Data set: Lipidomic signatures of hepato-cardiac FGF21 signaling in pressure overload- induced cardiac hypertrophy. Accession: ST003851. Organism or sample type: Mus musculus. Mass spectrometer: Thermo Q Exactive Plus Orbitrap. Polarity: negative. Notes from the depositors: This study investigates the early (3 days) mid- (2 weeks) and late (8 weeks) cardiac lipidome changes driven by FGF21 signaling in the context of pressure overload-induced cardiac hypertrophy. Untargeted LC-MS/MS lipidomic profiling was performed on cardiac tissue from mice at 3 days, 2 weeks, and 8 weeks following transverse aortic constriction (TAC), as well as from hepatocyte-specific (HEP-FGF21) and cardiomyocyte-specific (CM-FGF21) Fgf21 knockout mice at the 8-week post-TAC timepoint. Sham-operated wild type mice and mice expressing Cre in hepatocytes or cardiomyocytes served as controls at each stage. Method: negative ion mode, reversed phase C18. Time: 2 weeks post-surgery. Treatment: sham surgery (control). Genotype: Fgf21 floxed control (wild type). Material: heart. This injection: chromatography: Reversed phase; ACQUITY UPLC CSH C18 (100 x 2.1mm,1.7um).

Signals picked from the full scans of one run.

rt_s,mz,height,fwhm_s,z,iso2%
632,320.9982,6.7e4,25,-,-
633,1029.5387,7.1e4,11,1,-
633,495.0092,6.3e4,12,-,-
633,712.5298,2.8e5,12,1,12
634,890.4707,1.5e5,11,-,-
634,212.9974,9.5e4,15,-,-
634,599.0349,6.8e4,54,-,-
635,315.0079,7.0e4,58,-,-
635,581.5271,3.2e5,66,-,-
635,173.0020,7.0e4,60,-,-
635,665.0445,6.3e4,21,-,-
637,859.6184,1.5e5,15,-,-
637,810.5283,1.1e5,14,-,-
637,449.0071,6.4e4,74,-,-
638,838.5970,3.4e5,16,1,-
638,1486.0859,1.6e5,10,1,60
638,641.0257,7.0e4,28,-,-
638,198.9409,6.7e4,19,-,-
638,623.0543,6.4e4,16,-,-
639,463.0228,8.8e4,132,-,-
639,789.0571,6.7e4,5,-,-
639,523.0234,6.5e4,17,-,-
640,413.0059,7.1e4,31,-,-
640,595.0231,6.7e4,16,-,-
640,317.0071,6.6e4,23,-,-
640,597.0190,6.4e4,24,-,-
641,729.0564,7.0e4,6,-,-
641,441.0198,6.3e4,9,-,-
641,840.4708,1.4e5,9,-,-
641,495.0290,7.5e4,35,-,-
642,613.5166,1.1e5,8,-,-
642,851.4729,9.9e4,12,-,-
642,697.0494,6.8e4,16,-,-
642,643.0411,6.7e4,7,-,-
643,710.5042,3.3e5,10,1,-
643,481.0133,9.5e4,4,-,-
643,627.0293,7.2e4,59,-,-
644,918.4368,1.3e5,12,1,-
644,893.4441,1.1e5,12,-,-
644,869.4826,8.1e4,7,-,-
644,840.6034,7.3e4,6,-,-
644,327.2337,7.8e4,33,-,-
644,189.0072,6.4e4,70,-,-
644,169.0859,6.3e4,182,-,-
645,850.4692,1.8e5,13,-,-
645,843.5356,1.5e5,14,-,-
645,917.4363,1.2e5,12,-,-
645,773.8370,1.1e5,11,1,-
645,445.0321,1.0e5,7,-,-
645,171.0188,9.9e4,13,-,-
645,285.0008,8.8e4,10,-,-
645,334.9973,7.0e4,8,-,-
646,752.5528,3.0e5,11,-,-
646,920.4357,2.0e5,10,1,37
646,598.5331,1.2e5,11,-,-
646,524.2790,7.0e4,6,-,-
647,842.5333,2.4e5,14,-,-
647,633.5585,7.5e4,20,-,-
647,868.4819,1.1e5,12,-,-
647,880.4806,9.6e4,7,-,-
648,922.4762,3.6e5,18,-,-
648,900.4871,3.3e5,8,1,-
648,925.4787,1.5e5,24,-,-
648,363.0295,7.7e4,6,-,-
648,597.0192,7.4e4,4,-,-
649,271.0014,7.5e4,7,-,-
649,503.0158,7.4e4,122,-,-
649,605.0268,7.3e4,8,-,-
649,563.0163,6.6e4,27,-,-
649,679.0594,6.5e4,7,-,-
649,615.0465,6.3e4,44,-,-
650,584.5263,1.6e5,9,1,-
650,161.9124,9.0e4,14,-,-
650,230.9881,8.7e4,6,-,-
650,673.0515,7.1e4,22,-,-
651,582.5306,1.3e5,11,-,-
651,157.8997,7.4e4,14,-,-
652,1245.7072,2.8e5,11,1,-
652,628.5529,2.3e5,9,-,-
652,1086.7275,6.9e4,8,-,-
652,617.0260,6.3e4,48,-,-
653,1131.7305,1.8e5,10,-,-
653,253.0105,7.1e4,54,-,-
653,892.6096,6.6e4,26,-,-
654,913.4456,1.1e5,10,-,-
654,629.5566,7.8e4,10,-,-
654,641.0452,6.7e4,34,-,-
655,1132.7337,1.5e5,10,1,-
655,1247.7121,1.3e5,9,-,-
655,593.0439,8.5e4,235,-,-
655,297.1629,7.5e4,26,-,-
655,1085.7240,7.4e4,10,-,-
655,872.5435,7.3e4,9,1,-
656,952.4869,1.1e5,11,-,-
656,245.0042,8.7e4,30,-,-
657,481.3329,6.9e4,39,-,-
658,220.8869,2.6e5,4,-,-
658,222.8840,1.7e5,7,-,-
659,230.9881,7.4e4,9,-,-
659,1072.4045,6.5e4,17,-,-
660,870.6154,2.0e5,15,1,-
662,301.9561,1.5e5,40,-,-
662,343.8536,6.8e4,41,-,-
662,295.0015,6.3e4,55,-,-
663,230.9881,8.2e4,5,-,-
663,289.0120,7.2e4,148,-,-
663,212.9974,8.9e4,4,-,-
664,792.6044,1.3e5,24,-,-
664,816.6335,1.0e5,17,-,-
666,359.8464,1.2e5,21,-,-
666,212.9973,9.2e4,3,-,-
667,1235.8017,2.5e5,10,1,28
667,704.5252,6.7e4,10,-,-
667,314.8612,8.7e4,26,-,-
667,403.0218,7.0e4,42,-,-
667,230.9883,6.8e4,6,-,-
670,804.5776,1.0e5,24,-,-
671,256.9065,1.2e5,35,-,-
671,349.8175,7.0e4,17,-,-
672,202.8565,2.1e5,33,-,-
672,401.8815,1.5e5,20,-,-
672,907.6286,2.0e5,15,1,-
672,332.8275,1.6e5,24,-,-
672,243.9530,1.0e5,36,-,-
672,762.5463,8.6e4,16,1,-
672,230.9881,8.0e4,9,-,-
672,334.8246,6.4e4,24,-,-
673,752.5619,3.4e5,12,-,-
673,259.9012,2.9e5,33,-,-
673,815.6021,1.5e5,16,-,-
673,212.9974,9.7e4,6,-,-
673,782.5629,7.6e4,11,-,-
674,623.5462,1.1e5,10,-,-
674,245.0043,8.2e4,19,-,-
674,243.9136,7.0e4,26,-,-
674,199.8503,3.4e5,30,1,-
674,287.9041,2.2e5,20,-,-
674,736.5206,1.2e5,10,1,-
674,229.8614,1.2e5,21,-,-
674,216.8456,9.9e4,30,-,-
674,219.8323,9.8e4,29,-,-
675,906.6254,3.6e5,17,-,-
675,925.4918,1.9e5,12,1,25
675,804.6333,1.8e5,13,1,-
675,753.5650,1.5e5,11,-,-
676,622.5427,2.4e5,10,-,-
677,826.5782,7.0e4,11,-,-
677,212.9973,8.5e4,7,-,-
677,377.0051,6.4e4,25,-,-
678,814.5985,2.9e5,15,-,-
678,876.4879,8.7e4,10,1,-
679,840.6140,2.3e5,15,1,-
679,802.5784,9.8e4,11,-,-
680,230.9879,8.0e4,11,-,-
680,533.0425,7.7e4,149,-,-
680,180.9725,6.8e4,38,-,-
680,216.9924,6.6e4,53,-,-
681,481.3330,6.8e4,36,-,-
682,940.4874,2.0e5,12,-,-
682,931.4565,1.1e5,12,-,-
682,1090.4148,8.8e4,13,1,-
682,193.0861,6.6e4,74,-,-
682,240.9904,6.3e4,46,-,-
683,893.4849,2.0e5,12,-,-
684,212.9973,8.8e4,4,-,-
684,368.9997,7.8e4,84,-,-
684,252.9906,7.5e4,170,-,-
684,183.0065,6.8e4,162,-,-
684,860.5438,1.2e5,13,1,-
684,633.5587,7.2e4,25,-,-
685,849.4588,1.2e5,15,-,-
685,894.4870,8.2e4,9,-,-
685,800.4550,8.2e4,13,1,-
685,421.0123,7.3e4,62,-,-
685,1089.4166,6.7e4,10,-,-
685,582.5305,6.3e4,37,-,-
685,932.4597,6.3e4,10,1,-
685,513.0362,6.3e4,18,-,-
685,389.0061,7.2e4,209,-,-
687,932.6156,6.7e4,7,1,-
688,917.4859,1.7e5,9,1,-
688,730.5407,1.5e5,24,1,-
688,212.9972,7.0e4,3,-,-
688,866.6295,1.7e5,17,1,-
688,234.9997,8.6e4,49,-,-
689,746.5509,1.8e5,12,1,-
690,736.5722,1.8e5,10,1,-
690,868.4816,7.6e4,11,-,-
690,245.0043,8.4e4,16,-,-
691,220.8869,2.0e5,4,-,-
692,331.0031,6.4e4,143,-,-
694,818.5334,9.6e4,10,-,-
694,754.5578,6.3e4,9,-,-
694,200.1185,1.4e5,136,-,-
694,889.4459,1.1e5,14,1,-
694,230.9883,9.3e4,16,-,-
695,898.4764,1.8e5,13,-,-
696,245.0041,7.5e4,4,-,-
698,860.5822,7.2e4,25,-,-
698,918.6104,2.1e5,13,1,-
